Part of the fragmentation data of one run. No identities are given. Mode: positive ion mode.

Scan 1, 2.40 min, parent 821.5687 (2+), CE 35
strong [over 25%] | 173.460	177.111	313.309
medium [5 to 25%] | 145.939	153.604	178.115	199.124	206.820	218.744	221.054	221.137	221.640	293.119	353.217	429.435	574.469	749.939	1361.948	1373.839

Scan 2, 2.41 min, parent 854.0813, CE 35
strong [over 25%] | 113.073	136.974	166.026	166.200	226.111	227.199	227.237	252.285	262.908	608.784	716.070

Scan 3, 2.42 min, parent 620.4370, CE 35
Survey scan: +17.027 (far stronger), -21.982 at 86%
strong [over 25%] | 620.440
medium [5 to 25%] | 83.068	87.044	89.059	121.064	133.086	155.010	177.112	184.073	227.200	233.190	277.215	308.330	321.138	337.108	405.150	414.700	491.288	561.194	603.407

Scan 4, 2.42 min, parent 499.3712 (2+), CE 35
strong [over 25%] | 133.086	147.353	147.363	173.462
medium [5 to 25%] | 147.343	147.372	147.382	157.103	180.676	238.508	274.499	275.361	283.175	313.054	376.049	379.369	383.201	393.510	481.414	764.997	804.744	942.934

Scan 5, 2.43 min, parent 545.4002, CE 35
strong [over 25%] | 545.405
medium [5 to 25%] | 108.983	131.090	142.119	228.139	289.000	498.212

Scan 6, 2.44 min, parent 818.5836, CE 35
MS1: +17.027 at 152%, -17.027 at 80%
strong [over 25%] | 89.059	99.877	103.039	103.975	122.922	133.086	151.970	184.073	250.810	310.033	323.263	324.385	329.864	330.293	385.083	485.696	494.187	527.688	600.360	624.398	705.122	790.411

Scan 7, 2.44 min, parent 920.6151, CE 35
strong [over 25%] | 133.085	177.112	227.200
medium [5 to 25%] | 115.959	163.151	190.884	313.309	513.695

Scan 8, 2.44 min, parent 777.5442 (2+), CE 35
strong [over 25%] | 133.085	177.112	221.138
medium [5 to 25%] | 131.070	161.117	173.455	173.464	175.096	199.125	309.190	313.309	353.217	357.337	397.242	769.030	769.533	961.593	1048.642	1092.668	1229.873	1272.894	1361.947

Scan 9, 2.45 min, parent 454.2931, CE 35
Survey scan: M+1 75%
strong [over 25%] | 89.059	105.069	313.273	454.293
medium [5 to 25%] | 86.894	95.085	106.073	133.086	160.081	253.263	265.116	350.179

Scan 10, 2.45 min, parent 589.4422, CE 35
strong [over 25%] | 81.067	102.903	161.937	279.279	426.473	571.481

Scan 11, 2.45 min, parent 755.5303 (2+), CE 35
strong [over 25%] | 133.085	173.462	177.112
medium [5 to 25%] | 131.070	134.089	147.354	147.364	178.115	221.138	229.651	309.190	313.309	314.314	357.336	566.258	747.516	748.019	1049.649	1142.818	1229.870	1273.901	1274.892

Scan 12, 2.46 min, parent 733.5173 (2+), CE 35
strong [over 25%] | 133.086	147.358	173.459	177.112	221.138
medium [5 to 25%] | 134.089	147.339	147.347	147.368	147.378	178.115	252.167	339.070	525.784	549.345	596.834	726.008	726.490	735.018	1010.735	1142.816	1186.842

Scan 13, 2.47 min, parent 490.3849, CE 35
strong [over 25%] | 125.084	133.086	165.091	173.153	331.195	418.958	420.248	427.355	490.378

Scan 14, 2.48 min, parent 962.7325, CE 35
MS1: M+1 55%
strong [over 25%] | 106.065	115.111	173.153	182.923	228.106	243.934	335.024	339.208	339.867	693.173	962.729

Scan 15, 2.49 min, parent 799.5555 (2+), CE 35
strong [over 25%] | 133.085	173.459	177.112	221.138
medium [5 to 25%] | 161.117	199.124	248.806	313.310	344.938	353.218	357.335	611.489	616.049	699.353	791.542	799.553	1004.620	1092.673	1184.844	1229.866	1282.769	1405.936

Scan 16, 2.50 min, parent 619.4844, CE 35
strong [over 25%] | 301.216	543.489	619.488
medium [5 to 25%] | 211.854	298.097	305.070	336.872	337.008	360.149	484.208	497.590	562.813	588.642

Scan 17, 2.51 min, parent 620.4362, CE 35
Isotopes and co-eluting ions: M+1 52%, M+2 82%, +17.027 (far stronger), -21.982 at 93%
strong [over 25%] | 277.216	620.439
medium [5 to 25%] | 89.059	116.874	133.086	227.200	483.216	544.486	603.408

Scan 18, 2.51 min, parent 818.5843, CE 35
strong [over 25%] | 89.059	128.169	247.020	340.116	342.039	667.895

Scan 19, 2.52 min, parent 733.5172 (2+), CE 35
strong [over 25%] | 133.086	173.457	177.112
medium [5 to 25%] | 131.070	134.089	147.354	147.363	173.467	199.627	221.138	309.189	313.309	320.287	353.216	357.336	725.005	725.502	1005.616	1096.794	1141.830	1228.865	1272.879

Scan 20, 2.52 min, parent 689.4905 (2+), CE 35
strong [over 25%] | 133.086	173.464	177.112	221.138
medium [5 to 25%] | 131.070	134.089	173.455	178.116	199.626	209.567	283.175	313.310	315.314	358.339	398.247	681.972	691.447	762.003	1010.743	1142.819	1186.848	1292.240

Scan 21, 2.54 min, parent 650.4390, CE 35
strong [over 25%] | 184.073	650.447
medium [5 to 25%] | 112.047	136.883	206.029	263.137	457.832

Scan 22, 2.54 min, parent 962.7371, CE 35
strong [over 25%] | 141.088	163.870	188.233	218.884	240.921	259.994	339.232	380.161	446.214	474.042	550.609

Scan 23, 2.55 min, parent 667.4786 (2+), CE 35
strong [over 25%] | 133.085	177.112	221.138
medium [5 to 25%] | 131.070	147.363	173.463	175.096	199.125	243.151	283.174	309.190	313.310	353.217	357.337	658.964	667.478	828.511	872.541	916.567	1009.743	1052.761	1097.791

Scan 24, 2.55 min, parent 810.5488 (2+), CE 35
strong [over 25%] | 173.462	227.200
medium [5 to 25%] | 228.203
weak [up to 5%] | 136.754	144.968	209.738	230.824	243.117	254.406	262.567	276.566	467.446	705.371	1377.850	1498.764	1527.642

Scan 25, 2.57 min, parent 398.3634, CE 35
strong [over 25%] | 219.806	238.053	309.278

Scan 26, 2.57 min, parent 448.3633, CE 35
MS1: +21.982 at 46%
strong [over 25%] | 71.085	85.101	89.060	133.085	171.138	177.112	231.740	290.884

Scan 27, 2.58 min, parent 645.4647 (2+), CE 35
strong [over 25%] | 133.085	177.112	221.138
medium [5 to 25%] | 117.091	134.089	147.362	173.455	173.465	199.125	221.640	283.175	309.190	313.309	357.336	358.340	637.452	785.492	829.519	965.715	1009.739	1053.765	1097.789

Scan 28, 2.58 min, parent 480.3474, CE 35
strong [over 25%] | 89.059	239.148	339.289	480.347
medium [5 to 25%] | 83.937	86.060	104.107	133.086	184.074	211.916	258.888	283.176	299.062	377.371	392.298	463.399

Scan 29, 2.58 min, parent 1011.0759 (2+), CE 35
strong [over 25%] | 173.464
medium [5 to 25%] | 173.440	173.450	173.452	190.335	192.907	208.664	329.774	398.106	616.554	799.424	843.463

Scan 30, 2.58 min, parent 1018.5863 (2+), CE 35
strong [over 25%] | 173.457	173.467	186.076	204.086
medium [5 to 25%] | 220.850	223.613	245.323	262.754	368.041	369.392	403.027	403.067	508.400	532.299	630.156	658.314	947.574	949.617	1067.511	1437.853	1718.796	1780.836

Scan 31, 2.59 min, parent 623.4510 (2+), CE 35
strong [over 25%] | 133.086	173.459	177.112	221.138	313.309
medium [5 to 25%] | 117.091	199.126	243.152	265.164	357.335	623.452	679.415	696.439	723.436	740.466	767.462	828.519	920.690	1009.743	1052.759	1053.769	1096.789

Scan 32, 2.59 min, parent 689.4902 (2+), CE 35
strong [over 25%] | 173.461
medium [5 to 25%] | 124.188	133.085	133.155	140.815	148.369	151.827	177.112	186.838	221.138	273.717	340.598	387.373	478.647	691.472	1139.084
weak [up to 5%] | 131.443	135.031

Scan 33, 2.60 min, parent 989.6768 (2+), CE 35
strong [over 25%] | 173.462
medium [5 to 25%] | 168.008	176.040	177.112	369.299	369.886	576.337	653.195	892.305	974.357	1916.495

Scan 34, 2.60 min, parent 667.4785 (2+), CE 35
strong [over 25%] | 133.086	173.463	177.112
medium [5 to 25%] | 199.125	221.138	229.650	243.150	265.164	274.702	309.190	313.309	320.611	357.336	365.671	368.678	383.591	577.301	659.466	667.479	784.489	828.516	1186.993

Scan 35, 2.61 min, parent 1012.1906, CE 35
strong [over 25%] | 114.055	117.102	133.086	138.054	173.845	239.127	380.891	966.954

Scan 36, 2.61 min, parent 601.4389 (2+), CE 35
strong [over 25%] | 133.085	173.457	177.112
medium [5 to 25%] | 117.091	134.089	173.467	178.115	199.125	221.138	221.640	243.151	313.309	357.336	397.243	593.428	741.468	768.463	785.494	829.512	873.544	921.691	965.715

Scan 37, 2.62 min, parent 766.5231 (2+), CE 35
strong [over 25%] | 173.465	227.200
medium [5 to 25%] | 133.085	173.455	519.116	566.052
weak [up to 5%] | 140.070	140.829	141.883	161.743	170.712	181.870	192.317	198.231	252.839	258.372	325.202	1110.553

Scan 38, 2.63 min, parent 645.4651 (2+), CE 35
strong [over 25%] | 133.086	173.462	177.112
medium [5 to 25%] | 117.090	178.115	199.125	221.138	221.639	229.651	265.164	313.308	318.568	353.216	358.339	373.373	548.886	637.454	764.238	785.490	786.490	1009.737	1053.767

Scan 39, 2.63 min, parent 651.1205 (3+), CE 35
strong [over 25%] | 173.455	173.464	177.112	221.138	243.151	1256.889
medium [5 to 25%] | 199.125	225.494	229.651	251.665	265.164	341.342	353.217	458.921	480.965	994.752	1002.710	1230.639	1257.895	1278.124	1580.848	1732.783

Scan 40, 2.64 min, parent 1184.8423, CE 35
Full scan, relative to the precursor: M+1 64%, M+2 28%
strong [over 25%] | 133.085	142.958	157.027	158.127	178.230	269.014	277.217	299.916	330.928	392.406	1168.821

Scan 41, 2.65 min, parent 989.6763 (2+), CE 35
strong [over 25%] | 173.456	173.466
medium [5 to 25%] | 222.052	233.248	363.128	379.743	403.624	414.042	434.986	841.007	1274.509	1344.271	1610.422	1767.729	1779.491	1960.916

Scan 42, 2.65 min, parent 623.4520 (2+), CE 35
strong [over 25%] | 133.085	173.464	177.112	221.138
medium [5 to 25%] | 117.091	173.454	199.125	243.151	265.164	313.310	502.812	614.941	696.438	740.463	784.491	872.538	876.654	920.681	1008.733	1052.764	1096.787	1145.306

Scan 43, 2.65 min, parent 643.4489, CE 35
strong [over 25%] | 89.059	111.959	129.062	133.086	282.819	458.257	560.420

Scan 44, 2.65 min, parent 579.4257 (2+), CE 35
strong [over 25%] | 133.086	177.112	221.138
medium [5 to 25%] | 117.091	147.359	173.463	199.125	283.174	309.190	313.309	353.217	357.337	450.275	458.788	635.383	696.438	723.436	740.462	767.464	784.488	828.514	876.660

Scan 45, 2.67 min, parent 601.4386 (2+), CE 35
strong [over 25%] | 133.085	177.112	221.138
medium [5 to 25%] | 117.091	155.098	173.456	173.466	175.096	199.125	309.190	313.310	357.336	592.926	593.423	679.408	696.434	723.435	740.464	872.537	920.683	964.710	1008.717

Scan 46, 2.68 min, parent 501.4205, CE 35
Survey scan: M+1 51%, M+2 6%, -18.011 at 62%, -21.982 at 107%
strong [over 25%] | 501.420
medium [5 to 25%] | 105.069
weak [up to 5%] | 159.065	381.299	397.357

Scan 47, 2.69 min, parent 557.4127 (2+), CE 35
strong [over 25%] | 133.086	173.459	177.112
medium [5 to 25%] | 117.090	134.089	199.125	221.138	221.639	265.165	283.174	313.310	314.313	357.337	397.244	428.763	503.482	549.402	591.359	801.245	921.686	966.718	1052.748

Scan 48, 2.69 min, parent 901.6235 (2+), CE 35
strong [over 25%] | 147.354	147.365	173.464	177.112	893.612	903.129
medium [5 to 25%] | 147.344	147.374	148.369	154.273	173.454	179.649	193.947	221.138	234.025	238.781	306.205	353.217	385.367	456.117	568.571	1397.771

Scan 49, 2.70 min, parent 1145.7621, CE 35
strong [over 25%] | 1145.768
medium [5 to 25%] | 299.693	474.526	548.944	628.776	724.196	827.008	1059.972	1093.229
weak [up to 5%] | 124.145	136.998	165.836

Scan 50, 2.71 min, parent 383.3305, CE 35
strong [over 25%] | 66.937	163.050	164.920	318.822	319.310

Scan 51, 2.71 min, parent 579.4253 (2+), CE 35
strong [over 25%] | 133.085	173.458	177.112	221.138
medium [5 to 25%] | 117.091	131.070	134.089	173.467	199.125	265.164	313.310	450.274	570.912	679.413	680.410	696.437	723.441	740.467	784.490	832.635	872.540	876.659

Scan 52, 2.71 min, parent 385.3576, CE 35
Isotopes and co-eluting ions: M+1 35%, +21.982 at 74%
strong [over 25%] | 385.358
medium [5 to 25%] | 105.070
weak [up to 5%] | 65.050	146.816	237.791	285.685

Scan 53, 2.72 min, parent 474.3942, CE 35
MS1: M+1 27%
strong [over 25%] | 69.070	72.918	72.920	83.085	87.044	101.909	109.101	204.951	383.332	393.316	411.325	474.387

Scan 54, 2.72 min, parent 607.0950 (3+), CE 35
strong [over 25%] | 173.458	173.467
medium [5 to 25%] | 146.288	159.747	177.112	185.723	199.314	221.138	315.697	368.655	904.071	914.617	1407.556

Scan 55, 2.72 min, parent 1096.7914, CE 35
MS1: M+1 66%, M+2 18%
strong [over 25%] | 133.085	1080.773
medium [5 to 25%] | 133.090	145.998	170.158	177.112	195.878	262.186	322.177	417.441	426.658	540.161	565.079	677.512

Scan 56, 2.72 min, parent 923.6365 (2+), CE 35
strong [over 25%] | 173.457	173.467	177.112	925.139
medium [5 to 25%] | 221.138	221.292	242.459	318.820	390.330	486.339	508.096	509.882	635.662	1034.143	1281.811	1636.610

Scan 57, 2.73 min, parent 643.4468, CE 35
strong [over 25%] | 83.913	85.101	89.059	103.039	133.085	177.112	402.430	574.750

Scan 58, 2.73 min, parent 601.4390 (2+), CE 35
strong [over 25%] | 133.085	173.456	173.465	177.112	221.138
medium [5 to 25%] | 134.089	161.756	221.640	232.451	239.149	283.174	417.260	418.405	471.808	481.304	537.788	593.428	743.771	884.276	907.918	920.509	965.714

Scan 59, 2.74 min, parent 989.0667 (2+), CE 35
strong [over 25%] | 173.462	204.086	1774.038	1775.040
medium [5 to 25%] | 168.065	168.563	174.032	181.063	186.022	186.076	196.635	268.633	363.820	420.383	461.167	644.703	1031.135	1540.671	1650.133
weak [up to 5%] | 169.755

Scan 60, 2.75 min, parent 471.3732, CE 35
strong [over 25%] | 76.079	83.888	89.059	105.070	133.086	139.849	220.281	264.806	471.366

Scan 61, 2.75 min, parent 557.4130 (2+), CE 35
strong [over 25%] | 133.085	173.456	177.112	221.138
medium [5 to 25%] | 117.091	173.465	199.125	221.640	313.310	357.336	371.227	372.231	428.763	540.416	548.898	652.411	679.412	740.465	784.491	832.635	876.662	877.663

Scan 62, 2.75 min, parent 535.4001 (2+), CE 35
strong [over 25%] | 133.085	173.458	177.112	221.138
medium [5 to 25%] | 102.067	117.090	147.359	199.125	243.151	265.163	313.311	353.217	406.248	517.472	547.332	591.358	635.385	652.411	679.411	696.436	740.461	896.789

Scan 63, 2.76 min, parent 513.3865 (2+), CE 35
strong [over 25%] | 133.085	173.458	177.112	384.737
medium [5 to 25%] | 131.070	134.089	147.345	147.356	147.365	173.467	178.115	221.138	243.151	328.204	329.207	353.216	371.227	478.422	496.435	503.306	547.329	591.360

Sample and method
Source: Homo sapiens
Mass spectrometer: Obitrap ID-X Tribrid
Study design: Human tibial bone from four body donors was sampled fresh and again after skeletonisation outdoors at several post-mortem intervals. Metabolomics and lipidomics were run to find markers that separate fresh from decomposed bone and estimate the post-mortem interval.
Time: 219 days post-mortem
Material: tibial bone
Decomposition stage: Skeletonised
Clinical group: deceased body donor
Method: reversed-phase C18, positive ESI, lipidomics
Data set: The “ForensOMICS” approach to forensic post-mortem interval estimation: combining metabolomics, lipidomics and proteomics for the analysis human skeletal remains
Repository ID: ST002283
